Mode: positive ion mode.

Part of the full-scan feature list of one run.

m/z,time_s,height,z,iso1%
186.970,22,1.2e2,-,-
154.969,30,3.4e1,-,-
186.971,32,1.1e2,-,-
114.963,32,4.0e1,-,-
154.966,35,4.2e1,-,-
147.948,36,3.6e1,-,-
297.084,38,4.2e1,-,-
146.165,45,1.3e2,-,-
215.921,45,1.0e2,-,-
576.825,45,8.8e1,-,-
128.020,45,8.6e1,-,-
312.917,45,8.5e1,-,-
224.991,45,8.0e1,-,-
130.966,45,7.7e1,-,-
114.988,45,5.7e1,-,-
632.792,45,5.6e1,-,-
631.797,45,4.3e1,-,-
458.850,46,1.5e3,1,25
474.828,46,1.5e3,1,13
198.936,46,1.2e3,1,22
344.871,46,1.1e3,-,-
110.005,46,8.9e2,-,-
588.808,46,7.8e2,1,34
125.984,46,6.8e2,-,-
604.787,46,5.1e2,-,-
442.875,46,5.0e2,-,-
328.894,46,4.9e2,1,20
572.831,46,4.8e2,1,42
182.961,46,3.2e2,-,-
718.763,46,2.7e2,1,42
111.011,46,2.7e2,-,-
112.007,46,2.6e2,-,-
556.854,46,2.0e2,-,-
702.792,46,1.9e2,-,-
478.825,46,1.7e2,-,-
218.911,46,1.4e2,-,-
606.800,46,1.3e2,-,-
734.746,46,1.2e2,1,56
184.961,46,1.2e2,-,-
686.798,46,1.1e2,-,-
